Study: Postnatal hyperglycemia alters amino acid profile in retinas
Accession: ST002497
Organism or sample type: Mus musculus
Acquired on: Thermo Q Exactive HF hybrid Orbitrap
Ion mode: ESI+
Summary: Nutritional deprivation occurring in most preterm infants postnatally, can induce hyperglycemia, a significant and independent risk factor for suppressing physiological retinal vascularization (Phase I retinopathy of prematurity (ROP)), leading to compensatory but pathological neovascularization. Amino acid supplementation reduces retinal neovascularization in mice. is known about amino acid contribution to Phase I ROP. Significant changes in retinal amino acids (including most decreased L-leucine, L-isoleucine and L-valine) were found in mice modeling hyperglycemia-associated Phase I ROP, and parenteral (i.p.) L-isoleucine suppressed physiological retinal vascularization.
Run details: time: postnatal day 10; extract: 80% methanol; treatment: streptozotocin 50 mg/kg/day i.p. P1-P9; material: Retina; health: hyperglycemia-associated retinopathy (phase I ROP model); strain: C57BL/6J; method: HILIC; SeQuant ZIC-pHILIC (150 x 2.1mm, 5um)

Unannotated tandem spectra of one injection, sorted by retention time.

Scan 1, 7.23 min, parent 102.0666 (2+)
TOP, > 60 %: m/z 61.041, 74.097
HIGH, 25–60 %: m/z 58.066, 62.658, 77.741

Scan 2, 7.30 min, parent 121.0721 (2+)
TOP, > 60 %: m/z 61.040
LOW, ≤ 5 %: m/z 54.800, 57.353, 69.903, 74.269, 79.366, 100.529

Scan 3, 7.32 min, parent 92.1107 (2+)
TOP, > 60 %: m/z 51.610, 78.265, 92.111

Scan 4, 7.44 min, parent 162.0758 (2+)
TOP, > 60 %: m/z 84.045, 116.071
HIGH, 25–60 %: m/z 56.050, 130.050
MID, 5–25 %: m/z 145.050, 162.076

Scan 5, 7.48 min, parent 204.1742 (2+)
TOP, > 60 %: m/z 85.029
MID, 5–25 %: m/z 60.082, 145.050

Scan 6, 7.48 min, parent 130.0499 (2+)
TOP, > 60 %: m/z 84.045
MID, 5–25 %: m/z 56.050, 130.050

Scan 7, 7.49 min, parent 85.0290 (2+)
TOP, > 60 %: m/z 85.029
MID, 5–25 %: m/z 57.034
LOW, ≤ 5 %: m/z 57.586

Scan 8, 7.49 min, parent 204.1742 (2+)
TOP, > 60 %: m/z 85.029
MID, 5–25 %: m/z 60.082, 145.050
LOW, ≤ 5 %: m/z 57.034

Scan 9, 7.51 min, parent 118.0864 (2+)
TOP, > 60 %: m/z 118.087
HIGH, 25–60 %: m/z 58.066, 59.074

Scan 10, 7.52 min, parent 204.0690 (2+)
TOP, > 60 %: m/z 85.029
MID, 5–25 %: m/z 60.081, 145.049

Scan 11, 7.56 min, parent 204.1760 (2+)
TOP, > 60 %: m/z 85.029
MID, 5–25 %: m/z 60.082, 145.049
LOW, ≤ 5 %: m/z 57.034

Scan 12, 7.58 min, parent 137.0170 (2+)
TOP, > 60 %: m/z 110.035, 119.035
HIGH, 25–60 %: m/z 82.041, 94.041
MID, 5–25 %: m/z 55.030, 67.030, 92.025

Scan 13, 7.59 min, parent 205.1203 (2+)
TOP, > 60 %: m/z 85.029, 86.032
MID, 5–25 %: m/z 60.082, 61.085, 145.050, 146.053
LOW, ≤ 5 %: m/z 57.034, 145.106

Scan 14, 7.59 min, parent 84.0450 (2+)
TOP, > 60 %: m/z 84.045
HIGH, 25–60 %: m/z 56.050
LOW, ≤ 5 %: m/z 52.874

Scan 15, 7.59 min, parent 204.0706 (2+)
TOP, > 60 %: m/z 85.029
MID, 5–25 %: m/z 60.082, 145.050
LOW, ≤ 5 %: m/z 57.034

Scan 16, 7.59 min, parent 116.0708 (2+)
TOP, > 60 %: m/z 56.050, 84.045
MID, 5–25 %: m/z 70.066, 116.070
LOW, ≤ 5 %: m/z 53.512, 60.248, 61.612, 62.658, 91.242, 100.531, 122.142, 123.338

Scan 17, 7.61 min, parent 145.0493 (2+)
TOP, > 60 %: m/z 85.029
HIGH, 25–60 %: m/z 95.013, 99.045, 145.050
MID, 5–25 %: m/z 57.034, 59.050, 61.029, 62.930, 71.050, 103.039, 113.023, 121.966
LOW, ≤ 5 %: m/z 69.811, 71.013, 74.871, 107.176, 111.678, 115.406, 117.055, 127.039, 140.995

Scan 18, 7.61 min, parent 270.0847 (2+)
TOP, > 60 %: m/z 137.046, 138.050
MID, 5–25 %: m/z 110.035
LOW, ≤ 5 %: m/z 94.041, 111.039, 119.035, 120.040, 211.879

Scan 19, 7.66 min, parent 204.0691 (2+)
TOP, > 60 %: m/z 85.029
MID, 5–25 %: m/z 60.081, 145.049

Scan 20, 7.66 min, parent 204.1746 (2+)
TOP, > 60 %: m/z 85.029
MID, 5–25 %: m/z 60.082, 145.050

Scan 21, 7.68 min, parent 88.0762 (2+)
TOP, > 60 %: m/z 88.076
HIGH, 25–60 %: m/z 70.066

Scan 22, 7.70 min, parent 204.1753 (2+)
TOP, > 60 %: m/z 85.029
MID, 5–25 %: m/z 60.082, 145.050

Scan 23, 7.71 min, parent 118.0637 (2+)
TOP, > 60 %: m/z 58.066, 59.074

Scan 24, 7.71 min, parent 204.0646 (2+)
TOP, > 60 %: m/z 85.029
MID, 5–25 %: m/z 60.082, 145.050

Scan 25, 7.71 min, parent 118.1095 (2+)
TOP, > 60 %: m/z 58.066, 59.074

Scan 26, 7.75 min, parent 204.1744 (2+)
TOP, > 60 %: m/z 85.029
MID, 5–25 %: m/z 60.082, 145.050
LOW, ≤ 5 %: m/z 57.034

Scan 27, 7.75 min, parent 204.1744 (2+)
TOP, > 60 %: m/z 85.029
MID, 5–25 %: m/z 60.082, 145.050
LOW, ≤ 5 %: m/z 57.034

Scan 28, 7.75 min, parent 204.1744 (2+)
TOP, > 60 %: m/z 85.029
MID, 5–25 %: m/z 60.082, 145.049

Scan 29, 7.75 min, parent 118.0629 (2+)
TOP, > 60 %: m/z 58.066, 59.074

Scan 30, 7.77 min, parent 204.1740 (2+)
TOP, > 60 %: m/z 85.029
MID, 5–25 %: m/z 60.082, 145.050
LOW, ≤ 5 %: m/z 57.034

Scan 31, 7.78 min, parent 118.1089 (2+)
TOP, > 60 %: m/z 58.066, 59.074

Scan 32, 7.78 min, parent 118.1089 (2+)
TOP, > 60 %: m/z 58.066, 59.074

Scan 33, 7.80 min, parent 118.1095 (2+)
TOP, > 60 %: m/z 58.066, 59.074

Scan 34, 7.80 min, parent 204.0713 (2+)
TOP, > 60 %: m/z 85.029
MID, 5–25 %: m/z 60.082, 145.049
LOW, ≤ 5 %: m/z 57.034

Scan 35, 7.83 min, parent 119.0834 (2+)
TOP, > 60 %: m/z 58.066, 59.069, 59.074, 60.077

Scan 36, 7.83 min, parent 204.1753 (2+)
TOP, > 60 %: m/z 85.029
MID, 5–25 %: m/z 60.082, 145.050

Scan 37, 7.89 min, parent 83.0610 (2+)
TOP, > 60 %: m/z 83.061
HIGH, 25–60 %: m/z 51.737, 75.002

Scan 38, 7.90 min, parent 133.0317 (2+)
TOP, > 60 %: m/z 61.011, 87.027, 87.100
HIGH, 25–60 %: m/z 133.032
MID, 5–25 %: m/z 57.034, 58.996, 70.074, 75.027, 85.011, 85.029, 86.097, 105.037
LOW, ≤ 5 %: m/z 53.039, 69.070, 72.004, 74.991, 77.006, 105.001

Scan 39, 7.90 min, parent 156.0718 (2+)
TOP, > 60 %: m/z 60.057, 109.064, 138.049
HIGH, 25–60 %: m/z 63.018
MID, 5–25 %: m/z 78.068, 91.040, 107.066, 156.072
LOW, ≤ 5 %: m/z 77.028, 110.072

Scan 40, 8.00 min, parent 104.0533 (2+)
TOP, > 60 %: m/z 61.011
HIGH, 25–60 %: m/z 56.050
LOW, ≤ 5 %: m/z 86.061
